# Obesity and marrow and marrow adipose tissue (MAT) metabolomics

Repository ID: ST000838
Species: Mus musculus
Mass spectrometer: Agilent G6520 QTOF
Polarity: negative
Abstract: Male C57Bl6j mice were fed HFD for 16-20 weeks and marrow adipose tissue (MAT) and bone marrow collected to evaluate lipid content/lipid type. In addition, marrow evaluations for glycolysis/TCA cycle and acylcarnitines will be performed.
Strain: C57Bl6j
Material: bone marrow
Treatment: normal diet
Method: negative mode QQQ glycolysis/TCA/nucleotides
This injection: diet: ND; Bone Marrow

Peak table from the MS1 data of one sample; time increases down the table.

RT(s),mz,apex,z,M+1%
1165,474.811,2.1e3,1,18
1165,556.786,1.6e3,-,-
1166,572.765,3.0e3,-,-
1166,476.815,1.1e3,-,-
1166,576.767,1.1e3,-,-
1167,412.882,1.8e3,-,-
1167,548.817,1.6e3,-,-
1167,456.839,1.1e3,-,-
1168,296.880,3.7e3,-,-
1168,376.840,1.1e3,-,-
1169,428.858,3.2e3,-,-
1169,554.804,1.3e3,-,-
1170,252.925,2.8e3,-,-
1170,158.926,1.9e3,-,-
1172,698.682,1.4e3,2,65
1173,560.260,1.2e3,-,-
1175,595.963,4.7e3,1,15
1175,346.059,2.5e3,-,-
1175,617.944,2.4e3,-,-
1175,715.922,2.3e3,-,-
1175,501.987,1.8e3,-,-
1175,779.348,1.4e3,1,44
1176,261.074,4.7e3,1,16
1176,247.058,3.7e3,1,12
1176,275.090,3.3e3,1,15
1176,519.994,2.6e3,-,-
1176,229.047,2.2e3,-,-
1176,601.970,2.2e3,-,-
1176,883.026,1.7e3,-,-
1176,317.101,1.6e3,-,-
1176,867.050,1.2e3,-,-
1177,763.066,4.8e3,1,23
1177,400.008,3.8e3,-,-
1177,564.978,3.4e3,-,-
1177,580.959,2.7e3,-,-
1177,868.019,2.3e3,-,-
1177,282.085,1.4e3,-,-
1177,852.039,1.3e3,-,-
1177,1088.167,1.3e3,-,-
1177,586.958,1.1e3,-,-
1178,384.034,4.5e3,-,-
1178,1073.157,3.9e3,1,52
1178,420.011,3.0e3,-,-
1178,679.156,2.0e3,1,31
1178,435.984,2.0e3,-,-
1178,422.010,1.7e3,-,-
1178,1095.142,1.6e3,-,-
1178,553.077,1.3e3,-,-
1179,770.056,1.5e3,-,-
1179,486.975,1.5e3,1,41
1180,1080.128,3.3e3,-,-
1180,853.005,3.0e3,-,-
1180,488.980,1.9e3,-,-
1180,303.085,1.8e3,-,-
1180,1118.091,1.4e3,-,-
1180,1097.109,1.4e3,-,-
1180,1102.108,1.2e3,-,-
1181,837.031,2.0e3,1,34
1182,135.032,3.6e3,-,-
1182,1119.052,1.6e3,1,50
1182,484.975,1.1e3,-,-
1183,267.075,4.7e3,1,14
1183,502.996,3.8e3,1,27
1183,291.082,1.9e3,-,-
1184,1103.077,3.7e3,1,53
1184,719.053,3.5e3,1,28
1184,420.974,3.0e3,-,-
1184,1087.101,2.6e3,1,45
1185,1067.089,3.4e3,-,-
1185,737.044,1.8e3,1,36
1185,771.002,1.7e3,1,38
1185,173.016,1.6e3,-,-
1185,211.002,1.2e3,-,-
1186,427.002,2.1e3,-,-
1186,422.969,2.0e3,-,-
1186,854.027,2.0e3,-,-
1186,451.018,1.5e3,-,-
1187,739.053,2.5e3,-,-
1188,422.088,2.6e3,-,-
1188,740.188,2.0e3,-,-
1188,134.896,1.6e3,-,-
1188,385.132,1.3e3,-,-
1188,777.019,1.2e3,-,-
1189,1068.051,3.2e3,-,-
1189,853.835,2.0e3,-,-
1189,843.392,1.5e3,2,85
1189,853.634,1.2e3,1,49
1189,458.932,1.2e3,-,-
1190,442.956,2.9e3,-,-
1191,1068.297,2.0e3,-,-
1191,298.069,1.1e3,-,-
1192,463.270,1.1e3,-,-
1193,154.942,2.8e3,-,-
1193,197.808,1.6e3,-,-
1193,906.059,1.4e3,-,-
1193,667.784,1.1e3,1,43
1194,108.902,1.1e3,-,-
1194,287.912,1.1e3,-,-
1195,208.935,4.4e3,-,-
1195,247.042,1.8e3,-,-
